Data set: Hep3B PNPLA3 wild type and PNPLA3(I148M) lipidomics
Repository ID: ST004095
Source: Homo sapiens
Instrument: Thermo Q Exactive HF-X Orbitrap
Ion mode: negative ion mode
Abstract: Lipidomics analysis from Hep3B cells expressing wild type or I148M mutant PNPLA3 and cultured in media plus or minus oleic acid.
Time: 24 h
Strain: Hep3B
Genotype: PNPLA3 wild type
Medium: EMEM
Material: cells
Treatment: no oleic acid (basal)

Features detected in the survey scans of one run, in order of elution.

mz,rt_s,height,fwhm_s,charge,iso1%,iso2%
1435.9677,1119,1.9e5,8,1,90,49
712.6380,1119,1.3e5,6,1,39,-
739.6583,1119,8.4e4,5,1,39,-
676.6615,1119,6.2e4,7,-,-,-
890.6864,1120,1.3e5,23,-,-,-
1497.9758,1120,1.3e5,12,1,82,-
538.5287,1120,1.1e5,95,1,22,-
916.7022,1120,1.1e5,36,-,-,-
698.4712,1121,1.3e5,9,2,86,-
1555.9066,1121,7.6e4,10,1,86,-
757.6468,1121,4.1e4,83,1,40,-
1623.8943,1121,3.7e4,16,1,98,-
1487.9184,1122,1.0e5,11,1,102,54
706.6731,1122,4.0e4,5,-,-,-
1011.8130,1123,4.7e4,24,-,-,-
552.5443,1124,9.0e4,61,-,-,-
891.6894,1124,7.6e4,26,1,37,-
249.0301,1124,4.7e4,8,-,-,-
283.1916,1124,3.7e4,18,-,-,-
860.5911,1125,1.4e5,91,-,-,-
481.3322,1125,1.3e5,60,-,-,-
736.5853,1125,1.2e5,108,-,-,-
229.1443,1125,4.2e4,34,-,-,-
764.6076,1125,4.2e4,42,-,-,-
623.5988,1125,3.9e4,57,-,-,-
858.6816,1125,3.7e4,8,-,-,-
829.5914,1125,3.7e4,36,-,-,-
762.6006,1126,2.2e5,101,-,-,-
711.4794,1126,1.4e5,10,2,98,-
743.5952,1126,9.3e4,86,-,-,-
820.7412,1126,5.3e4,9,1,63,-
297.1623,1126,4.4e4,32,-,-,-
1461.9049,1126,4.0e4,16,-,-,-
474.2859,1126,3.9e4,44,-,-,-
1581.9205,1127,1.0e5,10,1,104,56
1500.9976,1127,6.4e4,11,-,-,-
834.7564,1127,5.7e4,6,1,61,-
1575.9027,1127,3.8e4,9,1,102,-
1495.9615,1128,6.8e4,18,1,96,-
1649.9087,1128,5.8e4,10,-,-,-
1559.9347,1128,4.5e4,7,1,68,-
1507.9154,1128,4.5e4,10,1,97,48
1513.9335,1129,1.8e5,10,1,98,-
1643.8910,1129,4.2e4,6,-,-,-
551.5409,1129,2.0e5,89,-,-,-
856.6800,1129,5.4e4,9,-,-,-
841.6270,1129,4.1e4,46,-,-,-
1530.9125,1129,3.8e4,17,-,-,-
214.4070,1130,5.7e4,11,-,-,-
748.6184,1130,5.6e4,33,-,-,-
1650.9113,1130,4.3e4,11,-,-,-
859.5880,1131,2.5e5,101,-,-,-
1540.9521,1131,1.0e5,12,1,60,25
702.5874,1131,8.1e4,123,-,-,-
724.4871,1132,1.3e5,10,1,44,-
473.2825,1132,1.1e5,27,-,-,-
1607.9363,1132,9.3e4,10,-,-,-
839.6186,1132,7.6e4,60,1,61,-
861.5929,1132,6.2e4,25,-,-,-
525.4706,1132,3.9e4,79,-,-,-
659.4539,1132,3.9e4,61,-,-,-
1385.9479,1133,1.5e5,10,1,64,40
1675.9257,1133,5.3e4,9,1,70,-
735.5818,1134,2.3e5,141,-,-,-
1539.9489,1134,1.4e5,10,-,-,-
724.6839,1134,6.7e4,5,-,-,-
743.6338,1134,4.4e4,94,-,-,-
1533.9301,1134,3.8e4,9,1,96,48
724.9888,1135,1.1e5,9,1,19,-
1608.9392,1135,5.9e4,10,1,80,-
1411.9648,1136,3.3e5,11,1,86,44
1433.9463,1136,5.3e4,10,1,73,-
716.6165,1136,4.6e4,99,-,-,-
1007.8976,1137,4.2e4,85,-,-,-
1497.9763,1138,7.7e4,11,1,114,86
967.8448,1138,5.4e4,5,1,62,-
737.4955,1139,3.9e4,5,2,48,-
1479.0046,1140,7.4e4,6,-,-,-
736.6831,1140,5.3e4,4,-,-,-
1437.9805,1142,3.2e5,9,1,77,44
520.9099,1142,3.1e5,10,-,-,-
1459.9624,1142,5.8e4,10,1,99,59
1373.9482,1143,2.4e5,13,-,-,-
1348.9364,1143,6.8e4,11,-,-,-
249.0328,1144,6.7e4,18,-,-,-
846.7559,1144,1.5e5,9,1,62,-
1489.9361,1144,5.9e4,19,-,-,-
462.3226,1144,4.5e4,112,-,-,-
1421.9461,1145,2.4e5,11,1,66,-
822.7556,1145,1.9e5,4,1,51,-
1374.9511,1145,1.8e5,12,1,52,16
820.7406,1145,1.3e5,4,1,57,-
1347.9328,1145,6.5e4,13,-,-,-
890.7414,1145,5.4e4,4,-,-,-
699.9808,1145,4.4e4,10,-,-,-
848.7710,1146,1.9e5,6,1,59,19
457.3884,1146,7.2e4,7,-,-,-
229.9056,1146,4.8e4,25,-,-,-
1558.9322,1146,4.2e4,19,-,-,-
717.6115,1146,3.7e4,49,-,-,-
737.5806,1147,1.0e5,128,1,50,-
1490.9395,1147,5.6e4,18,-,-,-
916.7567,1147,4.6e4,5,1,55,-
1463.9998,1148,5.8e4,9,1,72,-
699.4797,1148,5.0e4,14,-,-,-
1509.9288,1148,3.9e4,9,1,102,61
1515.9494,1149,1.5e5,11,1,79,44
712.4868,1149,1.1e5,11,2,93,-
1583.9359,1149,8.3e4,8,1,83,-
1651.9240,1149,4.7e4,9,1,98,-
1719.9119,1149,3.8e4,10,1,68,-
579.5721,1150,1.8e5,111,-,-,-
248.9483,1150,4.6e4,21,-,-,-
1531.9252,1150,3.9e4,9,-,-,-
715.6131,1151,8.7e4,135,-,-,-
485.4197,1151,8.5e4,98,-,-,-
486.9967,1151,4.2e4,46,-,-,-
299.9190,1152,3.0e5,113,-,-,-
1559.9386,1152,3.8e4,18,-,-,-
583.5301,1153,2.1e5,95,-,-,-
725.4952,1153,1.9e5,10,2,81,-
556.5015,1153,1.5e5,77,1,22,-
513.4514,1153,9.1e4,77,-,-,-
695.6547,1153,4.6e4,74,-,-,-
597.5459,1153,4.5e4,18,1,54,-
1017.8373,1153,3.8e4,33,-,-,-
565.5564,1154,2.3e5,92,1,41,-
541.4836,1154,8.3e4,22,1,44,-
727.6480,1154,7.3e4,17,-,-,-
1535.9456,1154,3.9e4,11,1,117,48
1541.9634,1155,1.5e5,10,1,93,41
708.6887,1155,9.4e4,5,-,-,-
1609.9512,1155,9.0e4,10,1,98,46
236.1051,1155,6.9e4,73,-,-,-
221.1544,1155,5.5e4,80,-,-,-
1677.9390,1155,4.5e4,10,1,85,-
293.1759,1156,3.1e5,209,-,-,-
862.6853,1156,8.2e4,5,1,63,-
569.5144,1156,6.4e4,47,-,-,-
300.9197,1156,4.4e4,25,-,-,-
511.4733,1156,4.3e4,32,-,-,-
582.5311,1156,3.8e4,36,-,-,-
1294.1250,1157,6.1e4,5,1,109,36
727.5997,1157,5.6e4,33,1,47,-
1387.9633,1157,5.2e4,10,1,80,-
265.1478,1158,4.0e4,141,-,-,-
482.3358,1159,4.1e4,27,-,-,-
1413.9799,1159,1.5e5,11,1,75,36
299.2591,1159,4.0e4,106,-,-,-
1478.0093,1161,2.0e5,10,1,79,40
750.6982,1161,4.0e4,4,-,-,-
1439.9950,1162,2.3e5,10,1,91,46
249.0296,1162,6.9e4,4,-,-,-
1461.9753,1162,3.7e4,10,1,110,80
587.4713,1163,3.9e4,95,-,-,-
248.8910,1164,7.1e4,28,-,-,-
848.7716,1165,8.1e4,7,1,46,-
822.7563,1165,7.3e4,5,-,-,-
823.7589,1165,6.3e4,4,-,-,-
1466.0123,1166,4.9e4,11,1,104,-
1592.3744,1169,6.4e4,5,1,96,52
1013.8260,1169,3.9e4,15,1,56,-
975.9076,1170,3.9e4,5,-,-,-
1375.9634,1171,2.3e5,13,1,90,45
995.8758,1171,1.9e5,5,1,79,31
1063.8639,1171,6.6e4,5,1,59,-
1349.9478,1171,6.1e4,13,1,82,-
1294.1268,1174,4.8e4,4,1,80,-
1476.9959,1174,1.0e5,14,-,-,-
713.4944,1174,4.6e4,13,-,-,-
248.8852,1175,7.0e4,4,-,-,-
1517.9623,1175,6.0e4,17,1,86,52
426.4036,1175,4.0e4,70,-,-,-
297.0590,1177,5.2e4,47,-,-,-
713.9966,1177,4.1e4,9,-,-,-
724.8732,1177,3.9e4,21,-,-,-
248.9318,1178,6.2e4,4,-,-,-
311.2229,1178,3.8e4,16,-,-,-
430.9287,1179,6.8e4,12,-,-,-
248.9794,1179,6.4e4,9,-,-,-
373.0496,1179,4.4e4,26,-,-,-
371.9006,1179,3.9e4,12,-,-,-
248.9481,1180,1.8e5,11,-,-,-
362.9412,1180,1.5e5,9,-,-,-
514.8928,1180,1.4e5,13,-,-,-
436.9492,1180,9.3e4,34,-,-,-
248.9360,1180,8.4e4,6,-,-,-
404.9294,1180,7.3e4,9,-,-,-
401.9253,1180,6.9e4,15,-,-,-
308.9158,1180,5.8e4,9,-,-,-
488.8928,1180,5.7e4,12,-,-,-
330.9934,1180,5.5e4,8,-,-,-
228.9633,1180,5.2e4,6,-,-,-
372.9017,1180,5.2e4,11,-,-,-
581.1382,1180,4.4e4,19,-,-,-
394.8920,1180,4.1e4,11,-,-,-
508.8761,1180,4.0e4,6,-,-,-
378.9182,1181,3.2e5,11,-,-,-
446.9056,1181,2.7e5,11,-,-,-
306.9189,1181,1.7e5,11,-,-,-
